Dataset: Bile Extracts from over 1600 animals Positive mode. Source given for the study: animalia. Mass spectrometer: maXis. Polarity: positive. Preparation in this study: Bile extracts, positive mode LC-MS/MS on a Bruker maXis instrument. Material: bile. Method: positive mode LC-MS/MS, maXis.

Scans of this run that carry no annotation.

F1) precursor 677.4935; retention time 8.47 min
117.0697 11
135.0049 13
158.9637 15
171.0623 11
181.0817 13
199.0939 20
200.9475 70
215.0777 13
216.1053 12
216.9259 12
218.9171 13
219.0991 13
221.1604 11
267.1017 15
279.1299 11
321.1707 13
329.2289 11
336.9214 23
361.2545 11
367.1862 12
402.2816 11
403.2944 15
415.2816 24
421.2083 24
463.3404 13
540.3848 11
621.3906 11
642.4778 11
657.5085 15
674.4734 23
674.5392 13
675.3931 19
675.4658 33
675.5062 46
675.5502 21
677.4945 999

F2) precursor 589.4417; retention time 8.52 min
111.0303 12
127.0093 8
139.0304 9
171.0627 12
188.0690 20
199.0948 17
200.9531 11
207.1461 9
215.0116 10
215.0875 24
216.0929 9
216.9275 10
237.1413 8
243.1243 12
249.1331 8
291.1602 9
305.2105 10
329.2365 18
331.1534 10
333.1677 14
337.1623 29
363.2415 8
377.3031 11
389.2562 8
391.2123 9
403.3121 8
464.3159 15
521.3632 17
529.4487 8
551.4218 21
552.3985 13
573.4343 8
587.4014 51
587.4474 29
587.5220 8
589.4438 999

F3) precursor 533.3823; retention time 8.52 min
109.1029 27
158.9701 41
173.0826 28
187.1006 28
190.9239 38
195.0738 27
197.0846 28
209.1092 45
209.1516 32
249.1224 48
251.1200 42
251.1658 33
261.1428 37
275.0768 51
275.1277 84
276.1405 52
277.1450 35
357.2389 32
357.2802 68
405.3341 44
459.3607 28
502.2989 34
503.3350 42
504.3284 37
512.4785 39
517.4410 43
530.4044 68
531.2609 28
531.3342 116
531.3818 150
531.4072 173
533.3843 999

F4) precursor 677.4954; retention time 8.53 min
127.0327 9
171.0648 9
184.0700 9
195.0973 9
199.0976 7
200.9568 21
207.0966 5
211.0939 5
287.1476 8
332.1756 7
357.2549 6
365.1260 8
519.3749 6
551.3398 6
573.4227 5
589.3925 5
674.4467 5
674.4981 9
675.3692 9
675.4564 26
675.4939 33
677.4958 999

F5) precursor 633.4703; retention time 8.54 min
127.0347 5
155.0639 8
171.0606 13
226.9530 13
233.0756 10
234.9061 5
243.1231 11
262.0971 6
361.2357 6
407.1783 8
443.3036 5
449.2898 7
457.3409 5
503.3644 6
517.3835 7
547.4001 5
615.4321 6
630.4469 6
630.4938 7
631.4553 28
633.4680 999

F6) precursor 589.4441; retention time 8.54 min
105.0677 6
111.0405 8
127.0334 14
139.1025 6
155.0630 8
171.0628 22
172.0565 9
175.1143 7
188.0751 10
189.1281 7
190.9259 8
199.0945 7
200.9505 13
201.0697 15
215.0904 8
218.0747 9
255.1275 7
263.1290 7
333.1812 9
337.1658 11
357.2713 6
365.3087 9
383.3300 7
405.2227 6
461.3458 7
463.3007 25
489.3217 6
489.3571 8
505.3247 6
505.3946 6
545.3905 6
571.4136 6
572.3840 6
587.4059 38
587.4638 30
589.4424 999

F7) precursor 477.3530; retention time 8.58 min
135.0835 55
139.0391 71
147.1019 55
179.1082 57
263.1760 54
295.1514 67
332.2122 57
335.2597 89
349.2347 59
405.3312 96
437.3482 60
443.3194 59
475.2915 112
475.3786 215
477.3497 999

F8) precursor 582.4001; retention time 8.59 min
141.0163 37
151.0638 34
156.1010 45
159.0853 40
188.0317 34
193.0780 35
197.0764 70
200.8572 42
200.9452 60
211.0945 50
252.8715 68
258.8931 47
270.9853 47
283.2651 44
301.1446 57
365.1370 84
365.2705 34
419.3593 48
470.1920 35
515.4070 37
517.3914 35
545.4147 35
579.3488 107
579.4337 294
580.3878 137
580.4301 185
580.4679 128
582.4072 999

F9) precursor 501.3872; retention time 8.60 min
155.0700 26
158.9676 92
163.0464 36
176.0761 27
184.8908 65
213.1575 33
218.1214 30
219.0918 26
226.9545 71
242.8510 34
303.1513 28
305.2118 26
345.1995 26
375.2444 27
458.2771 28
461.3452 56
462.3564 40
463.3564 60
499.3826 40
501.3896 999

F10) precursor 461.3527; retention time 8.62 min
125.1300 327
147.0632 327
241.0744 317
429.3059 532
432.3356 336
459.3495 999

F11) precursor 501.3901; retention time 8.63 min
158.9675 130
219.0886 38
226.9245 53
226.9512 196
247.1203 54
252.8736 65
295.2119 48
375.2388 86
418.2617 45
461.2641 39
461.3289 109
463.3519 92
464.3773 45
499.3308 82
499.4595 54
501.3914 999

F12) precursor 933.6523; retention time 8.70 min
200.9574 15
216.9130 15
218.9281 20
226.9552 50
232.9064 14
233.1172 31
256.9281 13
299.0195 13
305.9751 14
308.0922 13
313.1740 14
318.8688 19
326.9012 19
332.8254 13
334.1425 19
337.1001 16
415.3085 27
424.2763 13
446.3600 14
446.8044 13
457.3557 16
474.3657 16
477.3221 15
492.3720 18
494.3690 14
505.3877 30
517.3198 16
517.3775 34
518.3845 14
519.3380 17
587.4221 19
651.4645 14
931.5803 14
931.6516 16
931.6992 17
933.6486 999

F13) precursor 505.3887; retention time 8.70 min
123.1235 34
128.9534 29
163.0487 27
171.0464 32
184.8852 52
197.1142 27
198.8632 27
221.1354 40
461.3157 37
463.2556 27
463.2997 65
463.3528 115
464.3482 42
465.3513 31
467.3528 36
475.3698 39
503.3875 224
505.3851 999

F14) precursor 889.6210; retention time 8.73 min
158.9626 9
200.9508 11
216.9238 22
218.8891 7
218.9236 15
226.9538 17
264.9283 8
311.3349 7
352.8967 7
364.0154 8
394.8803 6
442.2860 7
446.8050 7
449.3397 8
459.3241 6
460.3597 6
463.3694 7
468.3007 7
473.2763 9
473.3564 102
474.3578 17
475.3831 12
489.2673 6
538.8319 6
614.8232 10
629.3707 6
729.4777 6
770.4999 7
776.5329 6
824.5873 9
828.5348 6
831.4438 7
886.6802 9
887.6107 13
889.6257 999

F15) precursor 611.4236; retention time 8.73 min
135.0024 25
184.8853 28
195.0960 19
198.8636 19
200.8941 20
200.9514 139
211.0414 25
216.9241 40
218.9295 26
226.9517 26
267.0786 21
278.2100 21
283.2736 58
284.2754 19
299.1139 19
309.1688 21
311.2864 38
313.2809 23
329.2201 20
337.1184 24
377.2347 18
408.2873 19
445.3175 23
474.3736 23
477.3571 28
541.3303 20
541.4136 31
545.4560 21
608.4471 22
609.2399 33
609.3409 369
609.4347 117
609.5408 23
611.4213 999

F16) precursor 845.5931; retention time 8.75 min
97.1050 6
184.0767 20
226.9476 10
228.1995 9
256.8145 6
371.2920 5
471.3322 6
507.3936 9
664.4932 5
741.5254 5
843.5510 10
843.6069 13
845.5959 999

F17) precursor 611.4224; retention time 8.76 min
123.0391 19
185.1356 24
200.9539 200
211.0887 20
216.9185 78
218.9128 21
261.1348 19
268.9686 20
269.9324 21
275.1981 19
283.2632 50
284.2695 27
316.2041 19
335.2099 25
337.1059 20
391.2839 30
419.3586 19
465.3607 20
473.3571 34
478.2947 19
479.3427 28
485.4285 19
491.3696 24
494.3502 20
545.3849 55
549.4192 22
551.3776 19
608.3435 19
608.4518 58
608.5139 28
609.2380 23
609.3339 348
609.4627 124
611.4241 999

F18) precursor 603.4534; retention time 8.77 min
95.0536 17
123.1216 16
173.1418 18
193.0912 28
197.0791 16
199.0848 16
200.9488 32
205.1955 22
206.8816 17
209.0279 16
212.9998 18
216.9371 24
226.9437 23
231.1933 16
235.1035 33
243.1200 20
249.1412 16
263.1724 17
277.1722 17
317.1195 16
317.1432 19
323.2017 16
332.8087 16
349.2144 31
389.2908 16
445.3051 18
477.3417 21
485.3527 22
489.4072 19
558.5099 19
570.4011 16
600.4659 33
601.3808 39
601.4471 86
601.4828 98
603.4588 999

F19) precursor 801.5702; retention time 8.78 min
184.0752 27
200.9481 7
216.9260 11
226.9477 10
227.1976 5
365.1257 9
463.3182 5
463.3535 10
701.4820 6
799.5268 5
799.6391 8
801.5703 999

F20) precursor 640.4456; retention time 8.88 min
135.0030 29
144.0717 29
167.0718 30
173.1466 39
194.0712 30
202.9977 35
209.1043 36
211.0842 52
216.9171 76
225.1422 30
237.0773 30
241.0809 28
243.9381 36
283.2605 72
300.7900 35
311.2893 94
312.2875 44
335.2555 32
357.2013 29
365.1502 87
384.2045 30
385.1964 52
393.3175 30
429.3297 46
443.3049 101
444.3132 36
451.3597 33
579.3949 42
607.4047 37
637.3725 49
637.4573 181
638.4528 90
638.4794 95
638.5454 43
638.6039 97
640.4411 999

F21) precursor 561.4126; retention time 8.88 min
153.0465 11
175.9492 10
200.9474 10
207.1806 10
208.8850 12
216.9220 11
218.9165 18
249.1009 9
249.1357 11
265.1358 10
271.8499 15
275.1169 28
276.1367 10
284.8802 10
299.0773 11
420.3199 10
429.3209 59
430.3487 11
443.3074 13
491.3962 14
501.6137 10
519.4228 10
531.4117 9
558.4396 11
558.4849 15
559.3546 10
559.4360 98
561.4102 999

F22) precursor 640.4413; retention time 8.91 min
209.0735 12
216.9258 19
218.9092 11
283.1812 14
283.2300 16
283.2664 60
311.2931 63
313.1797 25
353.1755 15
359.1934 13
361.3266 12
365.1036 23
373.2310 16
385.1922 12
411.3606 16
411.3952 11
429.2855 11
457.3282 12
553.3401 20
553.3806 24
554.3602 13
567.4520 12
601.4753 14
602.4735 11
620.3782 11
637.3662 22
637.4092 30
637.4557 36
637.5156 20
638.4379 40
638.5651 13
638.6055 26
640.4423 999

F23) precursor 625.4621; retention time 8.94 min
158.9646 66
191.9581 31
216.9182 74
218.9153 33
226.9526 71
269.9364 29
291.9280 30
297.2786 26
331.9634 43
353.9604 46
365.2643 27
393.9484 59
395.9547 26
413.9815 47
415.9821 47
429.3359 54
455.9940 56
475.9382 37
475.9856 70
477.9837 94
478.9886 37
539.9461 51
539.9982 180
541.0071 75
542.0106 28
558.0170 107
621.8799 47
622.0303 999
622.4487 38
622.4921 33
622.8394 29
622.9719 130
623.0369 464
623.4442 49
623.4889 35
625.4636 956

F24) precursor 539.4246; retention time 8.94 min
147.1199 54
158.9701 95
183.1045 43
200.9356 45
200.9519 64
200.9674 88
201.0877 43
216.9193 76
255.1551 41
257.2515 42
289.7480 39
303.2323 43
360.1379 43
536.4198 38
536.5563 41
537.4095 139
539.4276 999

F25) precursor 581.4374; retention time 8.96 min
95.0517 12
134.0984 15
139.0432 14
155.1002 13
183.1673 12
197.0708 15
206.8970 15
209.1115 24
229.2205 12
239.0957 12
251.1626 12
253.0435 12
301.0761 12
303.1589 12
323.1610 12
323.1844 17
327.1951 15
365.1350 15
365.2979 13
371.2405 18
385.3105 23
386.2977 14
411.1932 15
423.3181 13
447.3323 15
463.3201 17
476.3209 13
477.3418 13
550.3717 12
561.3886 14
578.4495 31
579.4165 37
579.4697 71
581.4394 999

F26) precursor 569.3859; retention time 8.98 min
97.0670 21
104.0403 20
133.1001 36
153.0541 23
158.9637 62
159.9350 19
197.1689 19
225.1496 23
226.9503 98
237.2052 21
259.1268 26
279.1824 21
315.1485 26
317.2158 36
365.0186 22
401.1942 63
402.1964 21
499.3840 33
501.4030 21
502.3943 20
566.3742 32
566.4059 72
567.4221 218
569.3821 999

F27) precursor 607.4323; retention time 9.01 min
153.0496 31
154.9938 32
197.0766 70
199.0417 31
200.9515 158
208.8915 37
211.0679 43
216.9204 119
218.9252 33
225.0853 32
226.9534 65
264.2654 30
283.2588 64
293.2023 40
308.1922 28
313.1553 33
336.9432 44
419.2519 30
421.3794 30
433.3511 57
434.3476 30
469.5460 32
503.3754 35
505.4311 32
519.3687 30
549.4041 59
563.4123 31
565.4059 52
604.3743 31
604.4609 85
604.4881 84
605.2331 34
605.2998 39
605.4344 379
605.4725 303
607.4370 999

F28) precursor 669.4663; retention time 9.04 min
115.1086 20
134.9960 19
158.9621 34
173.1542 20
200.9510 75
216.9139 56
225.1052 19
226.9509 65
245.2241 29
260.9500 18
268.9510 22
311.2341 22
311.2960 121
312.2975 43
336.9250 22
394.8823 31
429.2882 18
429.3307 30
485.3436 18
553.3983 19
598.4596 21
601.4407 36
605.4572 19
611.2736 24
629.4209 30
630.4006 41
637.4292 20
666.4894 44
666.5566 29
666.6323 66
667.2793 23
667.4005 39
667.4686 57
667.5051 83
667.6302 77
669.4621 999

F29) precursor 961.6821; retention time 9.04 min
158.9624 51
209.1264 28
216.9252 56
218.9175 34
226.9472 123
227.1947 32
228.9570 27
233.1169 26
252.9118 25
255.2323 35
256.2254 27
326.8811 26
342.8712 28
348.2118 27
352.9039 31
392.7843 28
420.7543 25
420.8901 29
488.8108 30
495.2587 25
630.4113 25
632.7243 24
711.4329 29
713.5103 24
716.3633 27
825.5657 32
959.6693 25
961.6819 999

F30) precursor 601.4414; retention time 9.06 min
106.0378 23
190.9254 22
200.9479 62
216.9252 38
223.0963 25
233.0979 53
233.2275 25
315.1530 150
317.1708 999
318.1783 209
319.1780 48
322.2370 20
412.3663 30
485.3598 30
545.4314 25
547.4318 20
557.4529 24
598.4767 74
599.4147 74
599.4572 107
601.4425 373

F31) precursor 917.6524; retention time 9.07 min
206.8857 13
216.9238 27
218.9144 22
226.9580 53
227.1888 15
233.1142 10
256.2408 12
270.9732 11
326.9105 15
352.8746 13
406.3812 14
447.3618 15
463.3648 21
469.3316 44
470.3085 18
471.3077 10
471.3518 16
473.3399 17
473.3590 19
575.4266 16
576.4294 20
585.4211 11
601.5016 11
603.7291 11
615.4288 16
622.9176 11
780.5652 12
793.5362 11
820.5125 11
860.5972 14
913.5599 11
915.7213 14
915.7737 10
917.6534 999

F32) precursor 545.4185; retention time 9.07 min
134.9921 111
158.9624 69
169.0685 55
206.8926 59
216.9187 264
218.9142 45
226.9265 81
226.9553 81
233.1127 999
234.1175 176
235.1227 164
261.1493 43
288.1766 51
319.2551 44
352.2467 47
372.1483 54
445.3233 48
473.3503 55
482.3489 47
485.3614 130
543.3035 45
543.3818 70
543.4365 119
545.4147 287

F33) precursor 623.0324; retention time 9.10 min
125.9938 86
158.9632 113
204.9619 95
211.0923 83
216.9281 248
226.9472 199
245.9411 80
247.9375 80
287.9493 125
289.9291 99
329.9582 104
331.9572 152
333.9513 93
351.9542 120
393.9685 287
413.9778 220
415.9654 202
455.9865 208
457.9766 115
475.9949 273
476.9884 85
477.9470 121
477.9921 473
478.9631 82
539.9001 108
540.0101 999
541.0100 122
558.0173 241
619.4777 119
620.4039 78
620.4608 150
620.5158 145
621.4268 146
621.4685 155
621.5000 208
623.0309 994

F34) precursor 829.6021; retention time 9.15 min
158.9659 57
176.0417 17
176.0792 14
184.0694 25
216.8973 24
216.9240 80
218.8708 15
218.9230 32
226.9530 142
228.9549 22
284.9156 18
288.1317 18
352.8987 49
362.9319 27
365.1346 44
375.1590 15
420.8875 20
443.3439 15
499.3835 32
507.3386 16
554.8021 14
567.4100 14
585.3724 16
589.4525 15
626.4201 15
643.3830 25
661.3738 16
661.5226 16
683.4303 15
699.4695 18
713.5762 15
826.3948 15
827.4615 16
827.6028 39
827.6614 26
829.5938 999

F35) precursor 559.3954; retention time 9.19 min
137.0891 41
158.9628 339
176.0657 41
200.9529 52
208.8605 40
215.1386 45
216.9175 159
218.9164 74
226.9212 54
226.9491 190
233.1156 57
247.1049 57
263.1551 48
278.1689 54
375.2436 42
432.9631 45
461.3848 45
489.4370 52
501.3491 55
501.3831 57
557.3782 128
557.4485 131
559.3955 999

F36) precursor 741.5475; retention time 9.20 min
158.9655 19
193.0597 7
200.9530 32
206.8910 15
208.8911 7
216.9218 51
218.9159 33
219.1089 7
226.8941 7
226.9270 11
226.9540 12
233.0727 13
271.1504 7
301.1252 8
310.8298 7
336.9022 9
336.9344 11
341.1366 7
342.8755 9
355.3058 7
399.3216 9
457.2378 8
483.2556 7
485.2724 11
541.3622 8
622.4659 8
629.4791 8
644.4176 14
671.5323 7
673.5096 9
675.4540 7
738.5267 13
739.4141 10
739.5261 18
739.6052 15
741.5452 999

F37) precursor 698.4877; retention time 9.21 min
136.0100 10
158.9619 26
173.1575 30
200.9536 14
206.8983 13
216.9194 50
218.9205 37
226.9507 53
231.1857 11
252.1590 12
273.1212 12
277.2166 13
301.1277 10
319.2262 11
326.1255 11
343.1991 10
368.8866 12
413.2030 11
417.2227 42
427.8441 11
501.3773 12
513.3864 12
557.4153 13
573.4437 11
575.4130 12
581.2757 10
629.4189 11
629.4615 14
633.5027 12
643.3712 17
643.4301 51
695.3726 15
695.4404 21
695.5139 43
696.5085 32
698.4888 999

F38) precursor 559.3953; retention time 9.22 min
158.9659 129
160.9639 38
216.9182 204
218.0814 56
218.9220 168
226.9483 171
238.8355 33
261.1425 42
278.1863 33
389.0452 32
497.4071 33
503.4094 55
527.4196 36
557.3817 60
557.4334 104
557.4894 80
559.3978 999

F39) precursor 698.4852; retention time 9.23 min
151.0802 8
216.9262 21
226.9404 26
294.9468 7
315.0103 6
334.8343 7
365.9794 5
377.7137 6
415.2281 6
417.1804 6
423.3159 7
521.4249 6
559.4328 5
593.5206 5
629.4691 9
631.4677 6
633.4999 17
634.4439 7
634.4980 9
641.4967 7
643.4213 9
661.4408 7
662.3933 6
684.9058 6
695.3375 6
695.4232 10
695.5062 23
695.5521 13
696.4442 8
696.5341 6
696.6424 5
698.4870 999

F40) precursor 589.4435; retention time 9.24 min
135.0007 18
158.9364 19
181.0612 18
190.9225 45
200.9474 52
209.0753 19
218.9178 21
226.9545 26
275.0536 17
275.1226 28
333.1976 70
363.2919 22
449.3355 18
461.3524 17
475.3662 18
475.4106 30
487.3966 26
489.3895 19
586.4697 30
587.3376 17
587.4515 174
589.4438 999
